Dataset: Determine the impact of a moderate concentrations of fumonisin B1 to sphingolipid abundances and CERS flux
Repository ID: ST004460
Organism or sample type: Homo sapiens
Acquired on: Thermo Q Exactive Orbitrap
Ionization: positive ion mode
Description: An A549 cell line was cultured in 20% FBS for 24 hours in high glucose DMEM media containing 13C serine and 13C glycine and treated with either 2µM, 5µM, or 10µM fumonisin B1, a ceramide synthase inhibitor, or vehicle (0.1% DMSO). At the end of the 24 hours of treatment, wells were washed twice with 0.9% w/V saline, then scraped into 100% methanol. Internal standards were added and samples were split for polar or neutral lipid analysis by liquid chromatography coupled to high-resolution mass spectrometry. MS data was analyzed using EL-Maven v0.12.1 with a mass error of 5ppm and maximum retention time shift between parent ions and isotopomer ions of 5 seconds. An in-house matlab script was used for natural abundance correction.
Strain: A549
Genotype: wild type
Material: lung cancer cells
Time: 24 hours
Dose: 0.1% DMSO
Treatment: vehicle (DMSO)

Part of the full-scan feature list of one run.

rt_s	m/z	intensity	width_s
714	1463.116	8.1e5	5
714	1597.190	7.8e5	4
714	1424.048	6.7e5	4
715	1265.845	1.2e6	3
715	614.178	8.6e5	5
715	2207.625	8.2e5	3
715	1434.090	6.6e5	7
715	2280.745	1.9e6	4
715	798.258	1.9e6	6
715	1882.424	1.8e6	4
715	1900.455	1.7e6	3
715	1864.398	1.3e6	4
715	1513.627	1.3e6	2
715	2244.688	1.2e6	3
715	702.535	1.0e6	5
715	1583.184	1.0e6	6
715	552.562	8.5e5	5
715	535.558	8.1e5	4
715	1578.183	8.1e5	10
715	760.866	6.2e5	7
716	772.076	1.5e6	5
716	1894.923	7.9e5	3
716	1541.864	7.0e5	5
716	1331.156	1.3e6	3
716	1879.929	1.2e6	2
716	847.617	1.0e6	11
717	1442.059	1.9e6	5
717	1502.113	1.7e6	5
717	765.599	1.3e6	5
717	1901.957	1.3e6	5
717	780.336	1.2e6	4
717	1540.131	8.3e5	3
717	723.495	5.7e5	8
717	573.585	3.6e5	5
717	1514.132	2.0e6	9
717	1153.371	6.8e5	4
718	585.524	1.3e6	5
718	729.552	8.5e5	4
719	1475.068	1.6e6	4
719	1436.071	1.6e6	5
719	1579.185	9.3e5	8
719	691.598	9.0e5	5
719	781.557	8.9e5	7
719	712.527	8.7e5	4
719	1532.105	6.5e5	4
719	1508.107	8.4e5	3
720	733.622	1.9e6	5
720	1501.087	1.8e6	6
720	1146.327	8.5e5	4
720	1560.137	8.3e5	9
721	757.557	8.3e5	7
721	1555.598	7.3e5	3
721	812.274	6.3e5	3
721	910.632	1.9e6	4
721	1564.655	1.6e6	3
721	1462.087	1.3e6	5
721	848.617	1.3e6	17
721	756.591	1.2e6	12
721	817.592	1.1e6	3
721	703.575	7.1e5	14
721	390.276	5.7e5	5
722	856.582	1.1e6	7
722	611.540	9.3e5	4
722	1527.118	8.6e5	5
722	783.637	8.3e5	9
722	314.305	6.4e5	5
722	663.454	6.3e5	7
723	1463.089	1.3e6	5
723	1524.137	1.2e6	4
723	1518.187	6.8e5	3
723	1482.090	5.7e5	9
723	536.165	4.6e5	3
724	620.566	1.6e6	4
724	1563.157	6.5e5	4
724	1465.046	4.4e5	4
724	1552.128	1.4e6	5
724	679.449	7.0e5	5
725	814.536	7.3e5	4
725	1602.143	6.8e5	5
725	763.547	6.1e5	7
725	623.386	6.8e5	5
725	563.576	6.6e5	7
725	1564.163	5.3e5	3
725	1906.406	5.1e5	4
726	1584.194	1.1e6	12
726	1562.151	9.0e5	6
726	587.551	7.9e5	3
726	569.300	7.0e5	57
726	823.757	6.0e5	7
726	1576.128	5.2e5	5
726	1473.101	4.3e5	4
726	762.544	1.7e6	6
726	712.608	1.3e6	5
726	2283.662	7.5e5	4
726	848.556	7.4e5	4
726	1605.163	7.2e5	7
726	1603.150	6.9e5	4
726	580.603	6.6e5	5
726	1645.197	6.4e5	3
726	729.554	5.6e5	5
726	844.653	3.9e5	4
727	376.395	9.6e5	12
727	806.606	7.9e5	12
727	571.579	2.9e5	4
727	1518.089	2.0e6	4
727	1497.102	1.6e6	5
727	788.332	1.6e6	5
727	1560.091	1.3e6	4
727	2306.664	8.8e5	3
727	932.258	6.4e5	4
727	2281.657	5.2e5	4
727	564.580	4.0e5	4
727	2305.654	3.9e5	5
728	1505.177	2.0e6	4
728	699.678	1.4e6	12
728	1528.170	7.4e5	3
728	1493.077	6.7e5	8
728	715.547	6.7e5	10
728	771.637	6.0e5	8
728	1502.108	5.9e5	8
728	1566.132	5.1e5	5
728	1508.099	1.6e6	5
728	1506.092	9.5e5	3
728	341.305	5.7e5	5
728	540.535	4.2e5	4
728	806.510	3.8e5	2
729	1522.107	1.5e6	5
729	886.633	1.4e6	9
729	1562.201	1.3e6	10
729	818.570	8.4e5	14
729	1479.157	8.4e5	5
729	1558.083	7.2e5	3
729	597.525	6.6e5	4
729	1483.096	4.9e5	5
729	1501.098	3.4e5	4
730	1506.183	1.7e6	6
730	714.543	1.1e6	9
730	1604.158	9.3e5	8
730	1607.173	6.6e5	6
730	1503.112	6.3e5	7
730	1492.162	4.8e5	2
731	759.610	1.2e6	10
731	1480.167	8.8e5	6
731	1547.122	3.8e5	4
731	1650.229	2.9e5	5
731	1565.227	1.5e6	5
731	1542.148	9.0e5	4
731	1565.124	5.9e5	7
731	1648.220	4.8e5	9
731	536.165	3.6e5	5
731	1601.221	3.2e5	2
732	1586.207	1.1e6	9
732	1539.209	1.1e6	5
732	1615.242	1.1e6	4
732	1550.195	1.0e6	5
732	1494.185	9.6e5	4
732	1499.215	8.8e5	4
732	1557.206	8.3e5	7
732	678.544	7.4e5	3
732	559.517	6.9e5	4
732	816.552	6.9e5	6
732	807.609	5.9e5	11
732	1553.227	1.8e6	4
732	1610.210	9.0e5	6
732	1558.258	7.8e5	4
732	1524.180	5.5e5	5
732	586.528	4.8e5	7
732	615.535	4.7e5	3
732	660.309	3.9e5	10
733	1591.239	1.0e6	6
733	757.558	7.6e5	4
733	1516.211	6.6e5	3
733	1513.955	4.8e5	3
733	653.551	1.9e6	6
733	801.647	1.3e6	5
733	1511.179	7.7e5	4
733	817.590	6.3e5	9
733	1508.148	6.2e5	4
733	1464.175	6.1e5	3
733	817.555	5.1e5	4
733	1649.228	4.6e5	6
733	783.288	3.4e5	4
734	585.524	1.3e6	6
734	1523.220	1.2e6	4
734	1439.122	1.0e6	4
734	1556.201	9.4e5	10
734	754.536	8.2e5	8
734	1541.218	6.8e5	5
734	1452.079	4.7e5	6
734	1448.097	4.3e5	4
734	809.654	2.0e6	8
734	1530.186	9.9e5	8
734	1518.186	9.8e5	4
734	1434.091	6.1e5	4
734	1604.246	5.6e5	3
734	1501.142	5.3e5	4
734	1461.106	4.4e5	6
734	1554.182	4.0e5	7
735	1481.171	1.8e6	4
735	1476.139	1.6e6	4
